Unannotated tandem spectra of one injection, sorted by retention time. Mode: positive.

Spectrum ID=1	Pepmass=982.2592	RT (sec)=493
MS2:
(223.0646,111)
(266.9995,156)
(281.0512,442)
(297.0832,179)
(341.0184,483)
(355.0709,1594)
(371.1019,2013)
(415.0358,64)
(429.0889,844)
(445.1194,1327)
(503.1079,193)
(519.1401,329)
(982.2580,10000)

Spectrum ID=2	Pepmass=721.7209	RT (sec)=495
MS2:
(59.0627,166)
(88.1133,2000)
(250.2540,142)
(317.2141,145)
(318.2141,206)
(369.3524,2000)
(370.3543,2605)
(451.2181,195)
(580.5354,703)
(606.5601,191)
(616.5978,1262)
(622.6072,349)
(622.6297,138)
(634.6091,486)
(686.5585,429)
(686.6975,265)
(704.6956,194)
(721.7155,10000)

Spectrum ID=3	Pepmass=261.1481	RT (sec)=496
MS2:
(88.1125,547)
(98.9757,10000)
(99.9778,2184)
(99.9855,437)
(140.0020,5563)
(141.0018,692)
(142.0411,1389)
(158.9913,1102)
(159.0392,3910)
(160.0047,2580)
(160.0323,2580)
(200.0642,412)
(201.0546,826)
(219.0901,431)
(220.0585,1296)
(220.1035,864)
(226.1509,1314)

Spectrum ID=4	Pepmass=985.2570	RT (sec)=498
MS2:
(281.0446,432)
(355.0722,1063)
(356.0689,1343)
(371.1016,1318)
(372.0975,467)
(373.1091,467)
(402.2504,453)
(446.1138,647)
(446.1292,477)
(447.1195,409)
(463.2069,486)
(703.4571,996)
(703.4802,428)
(704.4789,428)
(900.6454,871)
(900.6702,581)
(925.6628,392)
(985.2587,10000)

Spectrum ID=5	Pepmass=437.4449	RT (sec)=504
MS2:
(88.1134,10000)
(102.1271,417)
(113.1317,439)
(114.1330,331)
(149.0233,2942)
(150.0264,1833)
(168.0365,535)
(280.1606,691)
(350.2206,1738)
(391.2726,612)
(392.2653,307)
(392.2855,5444)
(420.3209,423)
(437.4406,8188)

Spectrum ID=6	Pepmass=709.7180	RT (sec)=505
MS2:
(88.1138,3650)
(264.2698,436)
(586.5927,156)
(604.6024,2161)
(622.4448,114)
(622.6116,869)
(709.7160,10000)

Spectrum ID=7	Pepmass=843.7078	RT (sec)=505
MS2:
(184.0729,1091)
(264.2691,80)
(265.2648,149)
(544.4089,58)
(587.5018,73)
(644.6263,51)
(645.6361,340)
(662.6389,77)
(663.6543,380)
(670.6113,78)
(673.6081,52)
(681.6487,170)
(702.6594,66)
(783.5538,207)
(783.5808,70)
(825.7036,1301)
(826.6633,184)
(843.7177,10000)

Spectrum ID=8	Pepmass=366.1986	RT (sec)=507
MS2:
(88.1138,4216)
(181.0580,331)
(201.0452,759)
(223.1086,717)
(279.0933,10000)
(283.1784,622)
(349.2912,592)
(366.2032,2625)

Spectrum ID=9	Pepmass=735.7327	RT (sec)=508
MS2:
(88.1135,2313)
(264.2691,235)
(612.6202,77)
(630.6181,1522)
(648.6278,660)
(675.5952,84)
(735.7344,10000)

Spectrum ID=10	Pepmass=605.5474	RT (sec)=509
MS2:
(223.0555,338)
(224.2368,670)
(236.2368,6543)
(237.2407,4315)
(251.2548,481)
(252.2691,375)
(254.2483,1264)
(255.2511,372)
(264.2679,1211)
(265.2724,1719)
(271.2093,337)
(279.1154,950)
(282.2792,716)
(335.1729,679)
(368.3917,398)
(369.3811,381)
(587.5934,2712)
(605.5467,10000)

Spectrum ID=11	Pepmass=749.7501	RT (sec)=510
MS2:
(88.1143,196)
(102.1284,2771)
(294.1161,307)
(369.3554,402)
(404.2385,200)
(430.3349,248)
(430.3657,165)
(630.5896,243)
(630.6210,789)
(631.6290,250)
(632.6280,1752)
(648.6169,431)
(650.6403,547)
(662.4520,1489)
(662.4713,227)
(689.5213,261)
(689.6039,209)
(749.7446,10000)

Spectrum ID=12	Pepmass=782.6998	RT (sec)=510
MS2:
(100.1136,168)
(102.1283,2115)
(184.0728,2167)
(306.2746,355)
(351.1858,238)
(362.2693,145)
(369.3518,219)
(509.3969,172)
(599.4954,218)
(663.5896,294)
(697.6147,302)
(722.5932,409)
(723.5107,375)
(747.5945,226)
(747.6271,434)
(765.5353,369)
(765.6051,176)
(782.6996,10000)

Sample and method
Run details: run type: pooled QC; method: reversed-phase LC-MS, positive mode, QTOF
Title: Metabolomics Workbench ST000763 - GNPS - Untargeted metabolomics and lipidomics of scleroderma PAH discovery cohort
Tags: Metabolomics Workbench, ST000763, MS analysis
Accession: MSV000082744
